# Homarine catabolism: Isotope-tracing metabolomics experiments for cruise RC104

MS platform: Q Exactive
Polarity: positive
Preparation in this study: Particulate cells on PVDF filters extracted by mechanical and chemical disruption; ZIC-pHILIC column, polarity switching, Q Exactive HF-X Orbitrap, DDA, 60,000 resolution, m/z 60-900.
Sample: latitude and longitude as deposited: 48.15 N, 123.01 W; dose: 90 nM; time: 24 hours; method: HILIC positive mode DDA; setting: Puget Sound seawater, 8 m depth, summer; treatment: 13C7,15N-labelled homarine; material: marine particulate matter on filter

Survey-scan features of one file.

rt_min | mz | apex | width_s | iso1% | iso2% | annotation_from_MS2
1.03 | 98.0717 | 1.9e5 | 6 | - | - |
1.28 | 568.2962 | 1.1e6 | 25 | 28 | 5 |
1.45 | 301.2160 | 5.2e5 | 17 | 22 | - |
1.45 | 314.2687 | 2.5e5 | 20 | 19 | - |
1.45 | 364.2843 | 1.9e5 | 19 | 25 | - |
1.45 | 362.2687 | 1.5e5 | 23 | 33 | - |
1.48 | 273.1847 | 7.4e5 | 22 | 17 | - | C18H25O2+
1.48 | 275.2004 | 5.1e5 | 21 | - | - |
1.48 | 291.1952 | 4.6e5 | 24 | 18 | - | C18H27O3+
1.48 | 269.2109 | 3.9e5 | 17 | 18 | - | C16H29O3+
1.48 | 336.2530 | 3.5e5 | 17 | 20 | - |
1.48 | 514.2858 | 3.1e5 | 31 | 23 | - | C22H44NO12+
1.48 | 406.2949 | 1.9e5 | 25 | 28 | - |
1.48 | 334.2374 | 1.5e5 | 24 | 23 | - |
1.48 | 338.2686 | 1.4e5 | 21 | 24 | - |
1.48 | 341.2109 | 1.4e5 | 23 | 23 | - |
1.48 | 364.1963 | 1.1e5 | 30 | 18 | - |
1.48 | 155.1066 | 1.0e5 | 24 | - | - | C9H15O2+
1.48 | 404.2793 | 9.9e4 | 21 | 28 | - |
1.48 | 277.2160 | 9.8e4 | 22 | 20 | - |
1.50 | 317.2109 | 6.3e5 | 28 | 20 | 2 |
1.50 | 378.2636 | 5.2e5 | 22 | 23 | - |
1.50 | 289.1796 | 4.3e5 | 28 | - | - |
1.50 | 392.1912 | 3.1e5 | 31 | 18 | - | C17H30NO9+
1.50 | 265.1796 | 3.0e5 | 22 | 17 | - |
1.50 | 267.1953 | 2.5e5 | 25 | 19 | - |
1.50 | 370.2949 | 1.9e5 | 30 | 23 | 8 |
1.50 | 325.2157 | 1.7e5 | 21 | 22 | - |
1.50 | 312.2530 | 1.5e5 | 20 | 18 | - |
1.50 | 321.2421 | 1.1e5 | 22 | 24 | - |
1.50 | 384.2953 | 1.0e5 | 28 | - | - |
1.50 | 408.2225 | 9.5e4 | 32 | - | - |
1.50 | 343.2263 | 8.4e4 | 23 | - | - |
1.52 | 308.2217 | 2.7e5 | 19 | - | - |
1.55 | 320.1701 | 1.7e6 | 27 | 14 | 1 | C14H26NO7+
1.55 | 315.1953 | 6.0e5 | 25 | 21 | - |
1.55 | 394.2585 | 1.8e5 | 28 | - | - |
1.55 | 366.2272 | 9.0e4 | 27 | 25 | - |
1.57 | 263.1640 | 8.9e5 | 21 | 16 | - | C16H23O3+
1.57 | 380.2792 | 8.3e5 | 28 | 26 | 3 | C22H38NO4+
1.57 | 352.2479 | 7.4e5 | 27 | 19 | - | C20H34NO4+
1.57 | 325.2370 | 3.0e5 | 28 | 21 | 7 |
1.57 | 333.2057 | 2.4e5 | 25 | - | - | C20H29O4+
1.57 | 249.1847 | 2.4e5 | 22 | 16 | 27 | C16H25O2+
1.57 | 91.0547 | 2.1e5 | 31 | 9 | - |
1.57 | 324.2166 | 2.0e5 | 27 | 12 | - |
1.57 | 245.1535 | 2.0e5 | 25 | 15 | - |
1.57 | 310.2374 | 1.8e5 | 24 | - | - |
1.57 | 350.2322 | 1.4e5 | 27 | - | - |
1.57 | 357.2032 | 1.4e5 | 21 | 27 | - |
1.57 | 251.2004 | 1.1e5 | 27 | - | - |
1.57 | 309.2267 | 1.1e5 | 27 | 16 | - |
1.57 | 331.1903 | 9.8e4 | 34 | 25 | - |
1.57 | 290.1829 | 9.5e4 | 25 | - | - |
1.57 | 276.2035 | 9.3e4 | 21 | - | - |
1.57 | 305.1747 | 8.8e4 | 30 | 16 | - |
1.57 | 259.1691 | 8.8e4 | 27 | 18 | - |
1.57 | 326.2534 | 8.7e4 | 27 | - | - |
1.59 | 299.2003 | 6.9e5 | 24 | 22 | - | C20H27O2+
1.59 | 247.1691 | 4.1e5 | 21 | 17 | 6 | C16H23O2+
1.59 | 354.2635 | 2.8e5 | 27 | 22 | - |
1.59 | 350.2170 | 1.8e5 | 22 | - | - |
1.59 | 339.2527 | 1.4e5 | 25 | 22 | - |
1.59 | 287.1640 | 1.3e5 | 22 | 21 | - |
1.59 | 131.0856 | 1.1e5 | 31 | - | - |
1.59 | 307.1903 | 9.9e4 | 27 | 23 | - |
1.62 | 410.2017 | 8.4e4 | 18 | 21 | - |
1.64 | 266.1596 | 1.5e6 | 19 | 11 | - | C11H24NO6+
1.64 | 249.1331 | 7.4e5 | 19 | 11 | - | C11H21O6+
1.64 | 99.0444 | 6.0e5 | 25 | 6 | - | C5H7O2+
1.64 | 293.2108 | 1.6e5 | 29 | 19 | - | C18H29O3+
1.64 | 496.2750 | 1.5e5 | 21 | 26 | - |
1.64 | 302.2322 | 1.5e5 | 19 | 15 | - | C16H32NO4+
1.64 | 322.1857 | 1.4e5 | 25 | 15 | - |
1.64 | 287.1487 | 1.2e5 | 22 | 15 | - |
1.64 | 307.2265 | 1.0e5 | 28 | 23 | - |
1.64 | 294.1908 | 1.0e5 | 19 | - | - |
1.64 | 323.1697 | 9.2e4 | 18 | - | - |
1.66 | 326.2323 | 3.8e5 | 22 | 14 | - |
1.66 | 468.2437 | 3.6e5 | 19 | 21 | - | C20H38NO11+
1.66 | 396.2741 | 3.5e5 | 25 | 30 | - |
1.66 | 368.2429 | 2.4e5 | 28 | - | - | C20H34NO5+
1.66 | 217.1070 | 1.9e5 | 24 | 9 | - | C10H17O5+
1.66 | 330.2635 | 1.8e5 | 19 | 18 | - |
1.66 | 328.2479 | 1.7e5 | 22 | 21 | - |
1.66 | 117.0701 | 1.2e5 | 28 | - | - |
1.66 | 300.2166 | 1.1e5 | 20 | - | - |
1.66 | 105.0702 | 1.0e5 | 30 | - | - |
1.66 | 356.2792 | 9.1e4 | 27 | 24 | - |
1.66 | 119.0857 | 8.9e4 | 31 | - | - |
1.66 | 161.0960 | 8.1e4 | 38 | - | - |
1.69 | 298.2010 | 1.9e5 | 17 | - | - |
1.69 | 460.2756 | 8.4e4 | 21 | 19 | - |
1.71 | 233.1535 | 8.5e4 | 28 | - | - |
1.73 | 271.1690 | 1.4e5 | 28 | 19 | - |
1.73 | 384.2377 | 1.0e5 | 34 | 21 | - |
1.75 | 311.2214 | 2.5e5 | 20 | - | - |
1.78 | 412.2690 | 1.1e5 | 39 | 26 | - |
1.80 | 338.1806 | 2.4e6 | 14 | 14 | 1 |
1.80 | 398.2898 | 2.4e5 | 24 | 25 | - |
1.80 | 198.1852 | 1.5e5 | 33 | 15 | - | C12H24NO+
1.80 | 366.2120 | 9.0e4 | 16 | - | - |
1.80 | 279.1589 | 8.6e4 | 29 | 18 | - |
1.80 | 328.1963 | 8.5e4 | 17 | - | - |
1.82 | 370.2585 | 3.5e5 | 26 | 21 | - |
1.82 | 156.1383 | 1.0e5 | 27 | - | - |
1.82 | 375.2139 | 8.3e4 | 22 | 23 | - |
1.85 | 284.1702 | 4.3e5 | 17 | 12 | - | C11H26NO7+
1.85 | 267.1437 | 2.1e5 | 17 | 15 | - |
1.95 | 279.1701 | 1.3e5 | 23 | 15 | - |
1.97 | 342.2272 | 1.3e5 | 34 | 17 | - |
2.02 | 344.2428 | 1.2e5 | 32 | 22 | - |
2.04 | 245.1859 | 3.5e5 | 19 | - | - |
2.04 | 239.1487 | 1.6e5 | 17 | 10 | - |
2.04 | 372.2742 | 8.8e4 | 19 | 23 | - |
2.07 | 256.1752 | 1.1e5 | 19 | 12 | - |
2.09 | 117.1024 | 1.2e5 | 22 | - | - |
2.14 | 114.0916 | 1.4e6 | 23 | 7 | - | C6H12NO+
2.16 | 195.1226 | 1.2e7 | 16 | 9 | 1 |
2.16 | 212.1491 | 2.9e6 | 16 | 9 | 1 |
2.16 | 240.1804 | 3.9e5 | 19 | 11 | - |
2.16 | 133.0859 | 3.1e5 | 17 | 6 | - |
2.16 | 177.1121 | 1.9e5 | 16 | 8 | - |
2.16 | 130.0863 | 1.9e5 | 21 | - | - | C6H12NO2+
2.16 | 89.0602 | 1.5e5 | 20 | - | - |
2.19 | 263.1422 | 9.9e4 | 16 | - | - |
2.21 | 265.1545 | 1.1e5 | 17 | - | - |
2.26 | 231.1702 | 5.6e5 | 14 | 13 | 2 |
2.31 | 414.2848 | 8.9e4 | 17 | 25 | - |
2.33 | 356.1913 | 2.1e5 | 9 | 12 | - |
2.33 | 352.1963 | 2.0e5 | 9 | 15 | - |
2.33 | 302.2072 | 8.6e4 | 14 | 17 | - | C14H28N3O4+
2.36 | 227.1753 | 1.1e5 | 12 | 15 | - | C12H23N2O2+
2.38 | 202.1801 | 1.0e6 | 14 | 11 | - | 4-Hydroxy-1-(2-hydroxyethyl)-2,2,6,6-tetramethylpiperidine, C11H23NO2 [M+H]+
2.38 | 292.1752 | 3.5e5 | 7 | 12 | - |
2.38 | 217.1546 | 2.3e5 | 7 | 11 | - | C10H21N2O3+
2.38 | 229.1070 | 1.6e5 | 7 | - | - |
2.38 | 263.1388 | 1.0e5 | 7 | - | - |
2.40 | 151.0965 | 6.8e5 | 8 | 6 | - | C6H15O4+
2.40 | 168.1230 | 5.8e5 | 8 | 5 | - |
2.40 | 239.1389 | 4.1e5 | 7 | 13 | - | C12H19N2O3+
2.40 | 229.1546 | 3.8e5 | 5 | 11 | - |
2.40 | 100.0761 | 2.5e5 | 44 | 6 | - |
2.40 | 284.1967 | 2.4e5 | 8 | 14 | - |
2.40 | 295.1651 | 1.6e5 | 5 | 20 | - |
2.40 | 312.1651 | 1.6e5 | 5 | - | - |
2.40 | 298.1494 | 1.4e5 | 4 | - | - |
2.40 | 138.0913 | 1.3e5 | 24 | 10 | - |
2.42 | 217.1070 | 3.5e6 | 5 | 10 | - |
2.42 | 280.1753 | 3.3e6 | 5 | 14 | - |
2.42 | 252.1440 | 2.3e6 | 5 | 10 | - | C10H22NO6+
2.42 | 284.1702 | 1.3e6 | 7 | 12 | 2 | C11H26NO7+
2.42 | 173.0808 | 1.3e6 | 5 | 9 | - |
2.42 | 235.1175 | 1.2e6 | 5 | 11 | 15 |
2.42 | 267.1437 | 4.4e5 | 7 | 11 | - | C11H23O7+
2.42 | 203.1390 | 3.8e5 | 7 | 10 | - |
2.42 | 257.0994 | 3.2e5 | 5 | - | - |
2.42 | 155.0702 | 2.7e5 | 5 | - | - |
2.42 | 111.0444 | 1.8e5 | 5 | - | - |
2.42 | 249.1331 | 1.7e5 | 7 | - | - | C11H21O6+
2.42 | 110.0603 | 1.5e5 | 24 | 6 | - | C6H8NO+
2.42 | 99.0445 | 1.0e5 | 8 | - | - |
2.42 | 312.2014 | 9.7e4 | 5 | - | - |
2.42 | 132.1020 | 8.2e4 | 15 | - | - |
2.49 | 257.1130 | 2.3e5 | 23 | 13 | - | C11H17N2O5+
2.66 | 128.9536 | 1.3e5 | 181 | - | - |
2.74 | 260.1127 | 2.1e5 | 31 | 14 | - | C11H18NO6+
2.76 | 96.0448 | 4.2e5 | 29 | 6 | - |
2.91 | 123.0554 | 1.3e5 | 31 | 8 | - |
3.54 | 203.1390 | 2.4e5 | 47 | 10 | - |
3.72 | 150.1125 | 1.9e5 | 43 | - | - |
3.81 | 252.1089 | 1.8e6 | 37 | 12 | 2 | Deoxyadenosine, C10H13N5O3 [M+H]+
3.81 | 136.0618 | 6.1e5 | 38 | 8 | 1 |
3.81 | 253.1062 | 9.6e4 | 35 | - | - |
3.94 | 233.1495 | 9.0e4 | 59 | 12 | - |
4.08 | 121.0398 | 1.5e5 | 26 | 7 | - |
4.11 | 139.0502 | 1.3e5 | 29 | 7 | - | C6H7N2O2+
4.35 | 189.1233 | 1.5e5 | 62 | - | - | C8H17N2O3+
4.50 | 124.0394 | 2.1e6 | 29 | 7 | 1 | C6H6NO2+
4.52 | 259.1473 | 1.5e5 | 37 | 13 | - |
4.67 | 214.0644 | 3.9e5 | 36 | 9 | 4 |
4.81 | 137.0588 | 1.6e5 | 6 | - | - |
4.91 | 269.1072 | 2.4e5 | 36 | 13 | 14 |
4.91 | 219.1338 | 1.0e5 | 76 | - | - | C9H19N2O4+
4.98 | 268.1038 | 1.9e6 | 36 | - | - |
4.98 | 154.0532 | 1.5e5 | 27 | 5 | 5 |
5.00 | 269.1009 | 1.2e5 | 37 | - | - |
5.16 | 136.0617 | 1.6e7 | 30 | 9 | 6 | C5H6N5+
5.16 | 137.0588 | 1.5e6 | 30 | - | - |
5.16 | 139.0654 | 4.1e5 | 29 | 17 | 19 |
5.21 | 140.0625 | 2.3e5 | 26 | - | - |
5.28 | 182.0812 | 6.9e5 | 30 | 10 | - | C9H12NO3+
5.31 | 190.1017 | 1.9e5 | 30 | - | - |
5.57 | 107.9671 | 1.3e5 | 67 | - | - |
5.88 | 154.0531 | 4.9e5 | 26 | 6 | 6 |
5.95 | 199.1110 | 1.6e5 | 23 | 11 | - |
6.05 | 96.0448 | 9.4e4 | 31 | - | - |
6.07 | 64.0165 | 1.5e5 | 60 | - | - |
6.09 | 141.0587 | 1.7e5 | 26 | - | - |
6.09 | 100.0793 | 1.7e5 | 28 | - | - |
6.09 | 146.5323 | 1.6e5 | 9 | - | - |
6.12 | 174.0219 | 2.6e5 | 25 | - | - | C6H8NO3S+
6.12 | 147.0760 | 1.2e5 | 26 | - | - |
6.14 | 143.0718 | 7.0e5 | 24 | - | - |
6.14 | 142.0683 | 1.4e5 | 24 | - | - |
6.16 | 146.0753 | 1.0e8 | 27 | 0 | - |
6.16 | 138.0549 | 6.7e7 | 28 | 8 | - |
6.16 | 145.0722 | 2.8e7 | 27 | - | - |
6.16 | 145.0782 | 1.5e7 | 28 | - | - |
6.16 | 144.0750 | 4.4e6 | 27 | - | - |
6.16 | 143.0654 | 2.3e6 | 27 | - | - |
6.16 | 101.0827 | 8.0e5 | 27 | - | - |
6.16 | 94.0656 | 6.1e5 | 28 | 8 | - |
6.16 | 196.1080 | 4.6e5 | 24 | 12 | - |
6.16 | 139.0520 | 2.6e5 | 29 | - | - |
6.16 | 203.1252 | 2.5e5 | 23 | - | - |
6.16 | 339.2640 | 1.7e5 | 400 | - | - |
6.16 | 145.6201 | 1.6e5 | 13 | - | - |
6.16 | 102.0586 | 1.2e5 | 28 | - | - |
6.16 | 137.6366 | 1.1e5 | 14 | - | - |
6.16 | 138.4749 | 9.9e4 | 13 | - | - |
6.16 | 100.0748 | 8.6e4 | 17 | - | - |
6.18 | 144.0688 | 6.4e6 | 27 | - | - |
6.18 | 142.0620 | 7.6e5 | 27 | - | - |
6.20 | 204.1286 | 8.5e5 | 24 | 5 | - |
6.20 | 125.0743 | 2.5e5 | 26 | - | - |
6.20 | 119.0606 | 1.5e5 | 22 | - | - |
6.20 | 100.0856 | 1.1e5 | 27 | - | - |
6.20 | 147.0796 | 8.9e4 | 25 | - | - |
6.20 | 146.0424 | 8.4e4 | 24 | - | - |
6.21 | 168.0573 | 1.3e5 | 24 | - | - |
6.21 | 203.1315 | 1.2e5 | 26 | - | - |
6.21 | 146.1080 | 9.1e4 | 17 | - | - |
6.25 | 100.0760 | 9.7e4 | 37 | - | - |
6.27 | 163.1328 | 1.6e5 | 190 | - | - |
6.38 | 298.1508 | 8.6e4 | 32 | 22 | - |
6.41 | 253.0930 | 9.1e4 | 31 | - | - |
6.46 | 194.0845 | 1.1e5 | 76 | - | - |
6.50 | 90.0919 | 2.3e5 | 23 | 4 | - |
6.63 | 194.0846 | 1.0e5 | 13 | - | - |
6.72 | 166.0862 | 2.0e6 | 26 | 10 | 1 | C9H12NO2+
6.75 | 139.0461 | 1.4e5 | 11 | - | - |
6.77 | 120.0809 | 1.2e6 | 26 | 9 | 1 | C8H10N+
6.77 | 103.0546 | 1.1e5 | 24 | - | - |
6.80 | 118.1229 | 1.0e5 | 22 | 7 | - |
6.82 | 138.0429 | 3.2e5 | 11 | - | - |
6.84 | 194.0845 | 1.1e5 | 9 | - | - |
6.87 | 188.0917 | 1.3e5 | 24 | 9 | - | C8H14NO4+
6.96 | 136.0619 | 2.5e5 | 5 | - | - |
7.00 | 137.0458 | 8.5e6 | 25 | 11 | 5 |
7.00 | 159.0277 | 3.7e5 | 24 | 11 | 5 |
7.00 | 140.0495 | 1.9e5 | 22 | - | - |
7.03 | 182.1037 | 1.1e6 | 25 | 12 | 5 |
7.03 | 138.0428 | 5.7e5 | 18 | - | - |
7.03 | 194.0846 | 1.2e5 | 19 | - | - |
7.08 | 150.0774 | 9.8e4 | 19 | 7 | - |
7.16 | 112.0508 | 1.7e6 | 40 | 5 | - |
7.16 | 228.0978 | 2.9e5 | 23 | 11 | - |
7.23 | 144.1019 | 2.1e6 | 21 | 7 | 1 |
7.23 | 212.1394 | 4.4e5 | 22 | 12 | - |
7.23 | 168.1495 | 1.2e5 | 21 | 10 | - |
7.31 | 85.0766 | 1.1e5 | 32 | - | - |
7.33 | 184.0639 | 1.5e5 | 19 | - | - |
7.35 | 127.0728 | 6.2e5 | 21 | 3 | - |
7.40 | 76.0763 | 9.6e6 | 18 | 0 | - |
7.40 | 77.0797 | 3.6e5 | 17 | 6 | - |
7.40 | 151.1441 | 1.5e5 | 14 | 9 | - |
7.42 | 285.1443 | 5.5e6 | 27 | 15 | 1 | C13H21N2O5+
7.51 | 157.0972 | 1.4e6 | 19 | 7 | 1 |
7.58 | 132.1020 | 2.4e6 | 34 | 7 | 1 | C6H14NO2+
7.60 | 152.0706 | 3.2e5 | 17 | 8 | - |
7.60 | 106.0866 | 1.9e5 | 24 | 6 | - |
7.71 | 234.0770 | 1.9e5 | 392 | - | - |
7.71 | 194.0846 | 1.5e5 | 53 | - | - |
7.73 | 118.4181 | 1.0e5 | 9 | - | - |
7.76 | 118.1096 | 9.4e4 | 6 | - | - |
7.76 | 179.0047 | 8.5e4 | 15 | - | - |
7.85 | 118.1535 | 8.4e4 | 8 | - | - |
7.87 | 117.7565 | 1.0e5 | 11 | - | - |
7.89 | 235.1651 | 1.8e5 | 11 | - | - | C10H23N2O4+
7.89 | 64.0165 | 1.3e5 | 38 | - | - |
7.89 | 183.0764 | 9.9e4 | 9 | - | - | C8H11N2O3+
7.91 | 118.0863 | 2.4e8 | 18 | 6 | - |
7.91 | 176.1393 | 1.1e6 | 13 | 8 | - | C7H18N3O2+
7.91 | 119.0834 | 8.8e5 | 18 | 7 | - |
7.91 | 141.0658 | 4.2e5 | 18 | 7 | - |
7.91 | 117.7553 | 3.7e5 | 12 | - | - |
7.91 | 124.1003 | 1.2e5 | 18 | - | - |
7.91 | 101.0827 | 1.0e5 | 11 | - | - |
7.93 | 204.1231 | 5.1e5 | 19 | 10 | - | C9H18NO4+
7.93 | 290.0858 | 1.1e5 | 24 | - | - |
7.95 | 118.1103 | 2.1e5 | 9 | - | - |
7.97 | 86.0970 | 4.3e5 | 43 | 6 | - |
7.97 | 118.4187 | 3.1e5 | 10 | - | - |
7.97 | 242.1498 | 2.9e5 | 21 | 16 | - | C11H20N3O3+
7.97 | 62.0608 | 2.8e5 | 115 | - | - |
7.97 | 183.0764 | 1.5e5 | 8 | - | - | C8H11N2O3+
8.01 | 170.9698 | 2.3e5 | 28 | - | - |
8.01 | 60.0645 | 8.9e4 | 48 | - | - |
8.03 | 152.0567 | 1.1e6 | 11 | 8 | - | C5H6N5O+
8.03 | 268.1039 | 4.1e5 | 20 | 15 | - |
8.03 | 213.0984 | 1.4e5 | 130 | - | - |
8.14 | 198.0761 | 4.0e6 | 18 | 9 | 1 | C9H12NO4+
8.14 | 190.1074 | 2.3e5 | 200 | - | - | C8H16NO4+
8.14 | 206.0966 | 1.1e5 | 16 | - | - |
8.14 | 256.1291 | 8.3e4 | 15 | - | - |
8.14 | 118.4190 | 8.2e4 | 9 | - | - |
8.16 | 314.1457 | 1.7e5 | 20 | 21 | - |
8.20 | 137.0458 | 1.1e6 | 18 | 10 | - |
8.20 | 269.0879 | 2.9e5 | 22 | 20 | - |
8.20 | 291.0698 | 1.8e5 | 18 | 18 | 4 |
8.22 | 150.0583 | 8.4e5 | 21 | 7 | - | Methionine, C5H11NO2S [M+H]+
8.22 | 133.0318 | 2.1e5 | 17 | - | - |
8.22 | 161.0920 | 1.0e5 | 36 | - | - |
8.29 | 218.1387 | 3.2e5 | 18 | 11 | - | C10H20NO4+
8.29 | 160.0968 | 2.8e5 | 17 | - | - | C7H14NO3+
8.43 | 138.0549 | 1.8e7 | 17 | 8 | - |
8.45 | 94.0656 | 1.1e5 | 26 | 8 | - |
8.50 | 347.1447 | 8.4e5 | 21 | 16 | 2 |
8.52 | 205.0972 | 1.7e5 | 23 | - | - | C11H13N2O2+
8.52 | 188.0706 | 1.4e5 | 24 | 16 | - |
8.55 | 301.1392 | 3.2e5 | 20 | 16 | - | C13H21N2O6+
8.55 | 176.1281 | 9.8e4 | 18 | - | - |
8.61 | 158.1539 | 3.3e5 | 33 | 9 | - |
8.61 | 194.0846 | 1.7e5 | 112 | - | - |
8.63 | 112.0508 | 1.1e6 | 17 | 5 | 1 |
8.63 | 244.0927 | 6.4e5 | 18 | - | - |
8.66 | 97.0765 | 1.0e6 | 18 | 6 | - |
8.66 | 266.0746 | 2.2e5 | 17 | 11 | - |
8.68 | 143.0814 | 2.2e7 | 17 | 7 | - |
8.68 | 144.0785 | 1.6e5 | 14 | 8 | - |
8.70 | 153.0536 | 9.4e4 | 6 | - | - |
8.72 | 180.1244 | 1.1e5 | 22 | - | - |
8.76 | 178.1073 | 1.0e7 | 19 | 8 | 1 | C7H16NO4+
8.76 | 175.1077 | 1.5e5 | 29 | - | - | C7H15N2O3+
8.78 | 162.1124 | 2.5e6 | 19 | 7 | 1 | C7H16NO3+
8.78 | 128.9536 | 3.1e5 | 40 | - | - |
8.78 | 153.0537 | 2.6e5 | 5 | - | - |
8.78 | 128.0707 | 2.5e5 | 18 | - | - |
8.78 | 221.0841 | 1.7e5 | 18 | 9 | 4 |
8.78 | 181.1214 | 1.4e5 | 22 | - | - |
8.78 | 64.0165 | 9.1e4 | 66 | - | - |
8.78 | 62.9825 | 8.9e4 | 98 | - | - |
8.83 | 123.0405 | 1.4e5 | 57 | - | - |
8.85 | 152.0566 | 7.7e6 | 17 | 7 | 1 | C5H6N5O+
8.85 | 148.0967 | 3.0e6 | 21 | 0 | 1 | C6H14NO3+
8.85 | 174.0386 | 6.4e5 | 14 | 7 | - |
8.85 | 190.0125 | 1.5e5 | 13 | 8 | 6 |
8.87 | 104.0710 | 1.8e6 | 143 | 4 | - |
8.87 | 197.1145 | 5.2e5 | 17 | 11 | - |
8.87 | 168.0689 | 5.1e5 | 17 | 6 | 5 | C5H14NO3S+
8.87 | 153.0536 | 2.8e5 | 6 | - | - |
8.87 | 149.1002 | 1.7e5 | 19 | 10 | - |
8.87 | 144.1018 | 1.4e5 | 18 | 9 | - |
8.87 | 102.0917 | 1.2e5 | 23 | - | - |
8.89 | 146.1175 | 5.5e5 | 17 | 7 | - |
8.91 | 236.1491 | 4.0e6 | 18 | 10 | 1 |
8.98 | 121.0319 | 9.2e6 | 15 | 4 | 4 | C4H9O2S+
8.98 | 126.8954 | 1.1e5 | 59 | - | - |
9.00 | 165.0580 | 2.5e5 | 17 | 7 | 5 |
9.00 | 124.8974 | 1.1e5 | 58 | - | - |
9.02 | 180.1018 | 1.0e6 | 17 | 10 | - | C10H14NO2+
9.02 | 189.1233 | 3.0e5 | 19 | 8 | - | C8H17N2O3+
9.06 | 160.0968 | 6.4e5 | 19 | 7 | - | C7H14NO3+
9.06 | 166.0863 | 1.5e5 | 16 | 11 | - |
9.15 | 118.0864 | 1.5e6 | 24 | 6 | 1 |
9.15 | 173.0471 | 1.0e5 | 51 | - | - |
9.18 | 72.0815 | 4.5e5 | 110 | 4 | - |
9.18 | 228.1342 | 9.3e4 | 18 | 9 | - |
9.18 | 130.0863 | 8.2e4 | 21 | - | - | C6H12NO2+
9.20 | 171.0491 | 1.0e5 | 53 | - | - |
9.25 | 139.0502 | 8.6e4 | 69 | 9 | - |
9.37 | 155.0814 | 9.6e6 | 16 | 8 | - | C7H11N2O2+
9.39 | 146.0811 | 2.6e5 | 19 | 6 | - |
9.49 | 146.1175 | 4.7e5 | 17 | 7 | - | C7H16NO2+
9.49 | 158.1175 | 1.7e5 | 21 | 10 | - | C8H16NO2+
9.51 | 161.0920 | 1.9e5 | 22 | 7 | - | C6H13N2O3+
9.55 | 122.0846 | 1.6e5 | 17 | - | - |
9.58 | 116.0708 | 1.4e7 | 17 | 0 | - |
9.58 | 70.0658 | 9.7e5 | 18 | 4 | - |
9.58 | 117.0741 | 7.8e5 | 18 | 4 | 1 |
9.58 | 284.0987 | 2.8e5 | 19 | 15 | 4 |
9.58 | 117.0678 | 1.0e5 | 17 | 10 | 9 |
9.67 | 106.0866 | 2.9e5 | 19 | 4 | - |
9.67 | 87.0922 | 2.0e5 | 169 | - | - |
9.69 | 198.0890 | 2.1e5 | 15 | 6 | - | C6H17NO4P+
9.72 | 152.0706 | 3.7e5 | 15 | 9 | 4 |
9.74 | 144.1018 | 3.7e6 | 18 | 7 | 1 | C7H14NO2+
9.83 | 178.1074 | 2.9e5 | 22 | 8 | - | C7H16NO4+
9.83 | 88.0762 | 2.5e5 | 34 | 5 | - |
9.83 | 142.0862 | 2.2e5 | 19 | 8 | - |
9.83 | 182.0941 | 9.7e4 | 18 | - | - |
9.87 | 134.0811 | 2.5e6 | 28 | 5 | 1 |
9.87 | 246.0971 | 5.6e5 | 21 | 11 | - |
9.92 | 170.0481 | 1.0e5 | 36 | - | - |
9.94 | 132.1019 | 6.6e7 | 17 | 0 | - | C6H14NO2+
9.94 | 133.1052 | 4.7e6 | 16 | 4 | - |
9.94 | 143.0815 | 1.2e6 | 17 | 7 | 1 |
9.94 | 166.0862 | 7.9e5 | 16 | 11 | - |
9.97 | 118.0865 | 1.5e6 | 7 | 5 | - |
